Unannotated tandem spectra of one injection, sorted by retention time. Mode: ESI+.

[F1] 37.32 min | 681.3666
184.0578	8
333.8533	3
397.2199	3
477.5381	3
561.4084	5
596.2984	4
617.8815	3
621.3853	100
622.3735	36
623.4707	5
639.5399	5
663.3797	23
672.2617	8
673.1518	4

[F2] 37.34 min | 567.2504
215.1147	2
271.2152	3
272.2193	4
273.2246	3
279.1129	3
280.1458	3
335.2318	4
336.2247	8
337.2332	7
454.2224	4
455.2035	4
509.2963	5
510.3025	45
511.2686	100

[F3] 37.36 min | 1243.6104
433.2156	1
434.2433	2
509.1434	3
565.3298	1
567.4144	1
621.3864	61
622.3969	100
623.3945	62
624.0784	1
1225.5103	1

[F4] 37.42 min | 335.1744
197.1664	2
205.0401	4
213.1718	4
215.0601	6
223.0157	23
231.1836	2
243.1440	38
271.1772	24
277.1034	12
279.0732	100
281.1224	6
283.1158	4
295.1360	3
317.2722	4

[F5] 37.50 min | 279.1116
149.0069	2
159.0264	4
167.1313	2
187.0570	8
193.0105	4
197.1714	2
199.1847	2
205.0066	16
213.0858	2
215.1267	32
221.0969	3
223.0419	100
224.9557	2
261.1786	6

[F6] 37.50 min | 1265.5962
92.0136	4
97.9592	3
252.9285	4
279.7478	4
389.3076	4
449.7238	3
466.0588	4
530.8278	4
643.2905	61
644.2930	100
645.2959	49
651.2109	4
675.4424	4
1194.6990	5

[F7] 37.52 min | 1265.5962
643.3636	62
644.3470	100
645.3090	58
645.9176	1

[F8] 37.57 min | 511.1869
223.0510	93
224.0545	75
225.0565	16
241.0618	11
242.0651	10
279.1133	16
280.1168	20
298.1273	10
397.0585	8
398.0620	19
453.1205	16
454.1243	100
455.1266	39
511.1887	60

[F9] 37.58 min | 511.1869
223.0619	12
224.0642	10
225.0557	2
241.1349	1
279.1511	5
280.1356	8
281.1613	2
298.2305	2
397.1497	2
398.1524	5
399.1753	2
453.3132	20
454.2238	100
455.1591	41

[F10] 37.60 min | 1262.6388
271.1512	2
772.6025	3
842.8993	2
942.0243	3
950.9671	44
951.7975	100
952.8262	22
1005.7917	2
1092.6903	4
1177.7665	4
1202.9374	4
1204.8737	4
1232.5397	2
1244.7227	2

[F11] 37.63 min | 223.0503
141.0900	10
143.1186	12
149.1118	2
157.0184	7
159.0522	38
165.0921	5
177.2017	3
181.9941	3
183.0346	10
187.1210	2
195.0371	3
196.8245	2
205.0567	100
207.0569	9

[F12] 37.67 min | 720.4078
184.0640	11
357.3154	4
364.3044	9
579.5733	4
605.7291	2
621.3527	100
622.2441	2
660.4488	2
677.5292	2
701.7361	2
702.6882	5
703.5046	1

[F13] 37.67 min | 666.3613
215.1424	2
223.0512	2
271.2050	4
279.1135	5
335.1759	9
433.1513	2
453.1209	4
509.1832	29
565.2458	17
621.3080	100

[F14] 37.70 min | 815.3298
116.9675	41
184.0727	100
185.0742	10
195.0352	65
207.0766	6
284.2327	7
367.3683	7
411.8523	6
434.3449	7
489.0222	6
499.9786	6
557.9490	7
611.4122	8
711.2473	8

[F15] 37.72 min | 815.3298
184.0128	12
194.9709	100
505.2953	2
531.3222	2
629.6574	2
630.7049	6
635.6000	2
643.4241	5
717.6591	3
731.2950	2
755.6611	2
779.6683	2
796.8981	3
797.7578	10

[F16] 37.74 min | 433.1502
146.9991	2
158.9775	2
186.9892	2
215.0560	10
223.0058	9
226.9517	2
244.9258	13
279.0594	26
321.0006	30
322.9151	2
335.2524	2
377.0758	100
377.9761	1
415.3644	3

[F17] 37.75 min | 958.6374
215.1421	8
223.0509	17
243.1723	2
271.2049	15
279.1136	19
335.1758	16
338.3412	2
377.0738	3
433.1520	8
453.1217	23
509.1828	100
565.2431	19
595.3882	2
621.3073	90

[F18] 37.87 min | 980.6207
360.8853	7
643.4030	100
644.1323	4
710.2893	4
794.8836	8
802.3640	4
840.7326	3
882.5579	3
895.3793	9
896.0941	3
922.7181	7
934.9481	3
939.4594	10
950.1653	10

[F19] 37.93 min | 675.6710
184.0727	100
185.0766	24
186.0775	12
205.2144	4
246.8578	4
282.1502	5
282.7466	4
318.8860	4
321.3131	7
332.1871	4
338.3406	16
589.1277	4
594.2825	4
639.1678	4

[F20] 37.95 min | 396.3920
128.9532	3
141.0700	4
143.0849	3
147.0201	3
159.0798	11
175.0150	5
195.0564	3
205.0403	7
211.0511	2
223.0511	100
239.0461	4
241.0618	26
284.3298	6
378.3693	3

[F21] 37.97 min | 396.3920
111.1099	4
223.0127	100
241.1685	14
267.1875	4
282.2976	5
284.3420	32
309.2639	4
310.9416	4
324.3662	5
350.2697	12
360.3158	6
361.3352	5
378.3905	66
379.3941	21

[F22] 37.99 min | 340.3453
111.0862	2
137.0534	2
199.2046	2
213.2022	2
227.2090	2
242.2607	2
255.2409	2
256.2841	2
269.2755	2
270.2735	3
284.3260	3
305.3691	48
322.3553	14
323.3736	100

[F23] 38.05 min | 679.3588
358.2043	10
394.2435	11
411.3629	10
549.4103	30
563.4437	15
597.4714	13
605.4467	25
621.3029	34
623.6320	14
632.4378	13
633.7200	15
635.7124	10
661.4644	100
662.5632	59

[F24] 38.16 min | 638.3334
132.1421	2
155.9341	2
165.0667	2
280.2792	2
337.0222	3
374.0711	1
393.0858	8
394.0888	6
525.1792	9
526.1805	30
572.6131	2
581.2396	14
582.2437	100
619.1391	2

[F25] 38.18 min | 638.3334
514.6273	1
526.3600	3
578.4434	1
581.2792	19
582.3306	100
582.9323	6
592.5188	1
620.5757	5
621.4335	23

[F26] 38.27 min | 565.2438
215.0793	4
241.1646	3
271.1851	8
279.2076	4
335.2126	14
371.1032	3
424.3775	2
453.1935	7
504.8965	2
507.6654	2
509.2481	100
546.6913	4
547.5070	10
548.5082	4

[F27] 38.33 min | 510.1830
223.0509	57
224.0544	15
237.0785	100
238.0790	35
239.0751	80
241.0605	4
279.1136	13
280.1174	5
297.1231	5
397.0596	6
398.0624	3
453.1202	30
454.1246	17
510.1865	22

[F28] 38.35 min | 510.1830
223.0775	3
237.0188	16
238.0099	6
239.0251	14
279.0703	1
313.1483	3
453.1426	11
454.1393	14
459.2286	2
460.2603	5
461.1494	100
491.5086	3
492.4404	5
493.4290	3

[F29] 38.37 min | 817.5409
219.0889	9
479.3467	1
507.3897	2
575.0060	2
576.3157	85
631.7177	16
632.3962	100
633.2638	1
688.3539	23
799.7324	3
800.6227	1

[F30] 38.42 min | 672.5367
363.3407	5
475.4632	56
476.4658	4
501.5819	11
518.5555	3
527.5213	3
556.4995	3
560.4600	100
561.4760	4
612.5698	30
613.6353	8
654.5643	5
655.4900	5
657.6744	4

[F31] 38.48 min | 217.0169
110.9516	9
115.1310	15
130.0142	3
155.0618	69
157.0438	100
158.0477	13
159.0687	6
161.1494	11
173.0760	72
175.1065	17
175.9945	33
189.1636	13
199.0916	98
199.8857	6

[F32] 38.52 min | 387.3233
149.0423	1
173.0143	7
201.0658	100
202.0473	4
203.1649	2
205.0186	2
219.1879	7
302.9175	1
311.1687	1
327.2386	3
329.1558	1
352.4170	1
369.3094	13
370.4221	8

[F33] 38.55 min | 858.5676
121.0503	6
184.0727	100
207.9969	14
255.2426	6
384.4580	6
419.3168	6
669.7453	6
673.5296	8
748.0490	6
771.4830	22

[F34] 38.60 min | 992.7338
277.1302	22
291.0995	45
351.3807	27
355.3364	30
493.3724	23
519.4703	27
613.5515	38
627.5074	38
631.5432	100
641.5344	46
645.5223	61
649.6441	42
663.5605	30
975.8387	62

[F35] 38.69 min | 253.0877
59.0211	19
137.0556	8
151.0778	8
169.0925	8
177.1537	11
178.2306	8
193.0963	48
195.1064	57
196.2077	24
211.0519	77
217.2270	9
225.1545	7
235.1630	100
236.2421	24

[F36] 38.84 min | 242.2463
102.0528	11
123.1128	11
182.1339	28
184.1470	15
197.1755	9
200.1198	51
201.0407	6
202.1265	8
211.1305	7
211.9200	9
214.0984	10
215.2578	10
224.1049	100
225.1295	91

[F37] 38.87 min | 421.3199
127.0987	49
128.1420	26
129.0546	8
149.0908	8
262.1440	7
275.0205	19
276.1216	45
277.2111	45
294.2581	13
295.2452	20
361.2968	17
385.3568	13
403.3926	100
404.4081	20

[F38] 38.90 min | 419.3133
71.0446	11
85.0496	28
113.0751	7
127.0208	79
141.0698	8
148.9588	11
261.0789	9
273.2878	3
275.0854	100
279.2150	2
289.1169	10
293.1771	42
307.2270	3
401.4075	4

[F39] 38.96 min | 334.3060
96.9883	4
126.1142	4
157.1823	7
164.0921	5
178.2302	6
197.0816	8
198.1847	4
215.0932	5
267.2250	5
289.2573	6
290.1996	5
292.2899	8
298.3090	13
316.3004	100

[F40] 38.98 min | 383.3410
123.0969	8
137.0643	7
247.2573	6
257.1033	6
281.2683	12
299.1738	6
301.2541	7
309.2318	9
323.3251	40
325.2883	7
327.2933	10
341.3920	7
365.3454	100
366.3145	9

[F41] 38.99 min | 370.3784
104.9918	1
116.9676	12
118.9828	2
128.9535	2
159.0145	2
192.8962	2
195.0355	100
268.9486	7
282.3133	2
300.3256	6
310.9952	8
329.0057	8
352.3567	7
353.0423	5

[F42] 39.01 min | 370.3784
195.0145	17
286.9970	5
294.8257	8
296.3689	4
300.3577	19
310.2748	11
311.1222	5
314.3391	8
325.2904	8
326.3609	6
329.0056	69
334.2846	4
352.3435	100
353.2685	28

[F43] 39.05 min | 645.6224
155.8708	36
179.1602	36
184.0714	40
202.1405	34
335.7952	37
359.8717	43
455.8851	38
483.3863	45
514.2686	33
533.3824	93
598.5092	100
630.4890	47

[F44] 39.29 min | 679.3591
184.0619	54
221.2179	18
373.1245	19
594.0389	48
595.0435	22
607.3626	20
619.5454	19
620.1836	17
621.5121	38
643.4345	22
648.5388	17
660.4541	21
661.4895	91
662.4749	100

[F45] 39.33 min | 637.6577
393.0855	6
469.1141	2
525.1781	22
581.2406	100

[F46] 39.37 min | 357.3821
97.0995	32
124.8966	31
128.9597	28
209.2069	24
259.2109	36
265.3313	27
271.0905	25
273.1766	28
274.2065	24
297.2784	77
299.3642	31
311.7362	38
338.8280	76
340.4127	100

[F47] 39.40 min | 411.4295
100.1186	8
139.1806	7
216.9612	69
239.1721	7
253.3023	7
327.0761	10
351.2409	20
352.3295	7
353.3722	6
366.6642	9
369.2694	11
375.2949	10
393.3489	100
394.3571	33

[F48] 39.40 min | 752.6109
127.0485	4
154.8904	4
171.1373	90
184.0730	21
189.1548	5
227.1980	8
229.0543	3
231.8940	4
283.2619	100
530.4090	4
537.3506	4
636.5247	5
655.0165	5
691.7669	4

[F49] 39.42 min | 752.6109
171.2213	17
183.9356	9
283.2768	100
327.2994	8
392.4238	11
441.3842	89
667.3215	8
693.6125	15
694.4588	11
703.7000	8
717.6133	17
722.3405	10
734.6736	31
735.6484	28

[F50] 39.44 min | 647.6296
184.0305	16
334.3671	18
336.3828	25
559.5266	7
585.4474	10
587.5723	11
588.9572	8
589.6512	6
592.6340	9
603.7565	9
615.7335	6
629.6270	22
630.5656	11
647.6328	100

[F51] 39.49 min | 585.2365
211.1243	30
339.9783	25
371.2697	2
445.5193	3
446.4747	2
461.4915	2
472.5675	2
503.2585	2
525.3832	5
527.3761	2
541.3093	2
566.5235	12
567.6127	39
568.2739	100

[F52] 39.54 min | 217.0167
115.0407	5
129.0982	9
129.9662	4
133.0528	6
147.0659	8
154.9568	60
157.0785	100
157.9545	7
161.1190	4
173.1233	52
175.9835	18
198.1869	6
199.0103	50
200.0786	10

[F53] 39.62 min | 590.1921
405.4323	6
502.5438	9
504.9193	6
506.0152	7
527.2077	6
529.5328	12
530.5168	9
531.6769	12
532.8102	7
545.7939	5
554.4879	7
571.5173	55
572.6425	62
573.4749	100

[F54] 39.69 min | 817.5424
457.3519	16
459.3523	54
479.2719	100
481.4177	18
493.5549	7
507.4290	9
576.3448	11
632.5947	33
687.6427	13
688.4847	79
743.9553	10
744.6462	51
799.6544	17
800.7567	26

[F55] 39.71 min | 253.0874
59.0605	21
174.9977	10
178.1663	6
179.1591	7
189.2318	7
193.0804	42
194.1532	7
195.0284	49
196.1985	13
197.1876	5
210.9765	58
217.2579	21
235.1520	100
236.2157	23

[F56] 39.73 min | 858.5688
522.0535	16
659.7971	44
673.7377	74
771.7069	100
773.0387	27
773.9513	26
799.5392	22
813.7092	14
814.6098	16
822.2112	14
828.4474	17
840.0887	29
840.8500	94
841.7182	28

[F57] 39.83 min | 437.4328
109.0401	37
111.0217	27
123.0173	35
125.0906	25
137.0185	32
151.0717	41
165.0565	23
179.0977	20
193.1087	32
347.3831	45
365.3529	100
383.3723	24
401.4234	33
419.4664	88

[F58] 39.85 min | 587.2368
107.8697	35
109.1010	57
117.9044	35
123.1160	37
128.9525	35
139.0998	34
211.2053	100
262.7043	36
341.9980	70
437.2804	43
445.2921	34
464.8768	37
486.0239	37
534.1569	41

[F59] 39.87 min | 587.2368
211.1783	20
212.1282	6
213.1901	8
339.9877	6
340.9747	5
342.0704	16
447.4558	16
474.5431	17
475.5703	6
527.1612	5
529.5704	8
568.8215	17
569.6459	52
570.2709	100

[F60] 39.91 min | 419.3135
71.0705	8
85.0507	21
113.0587	3
127.0374	68
141.0512	6
148.9559	20
166.9543	2
261.0981	7
275.0709	100
279.1039	1
289.0812	7
293.1380	30
307.2252	3
401.3876	5

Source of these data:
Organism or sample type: Homo sapiens
MS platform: LTQ Orbitrap Velos
This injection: method: lipidomics, positive mode; time: 7 hours; material: Calu-3 2B4 cells; treatment: MERS-CoV delta16 mutant infection
Project: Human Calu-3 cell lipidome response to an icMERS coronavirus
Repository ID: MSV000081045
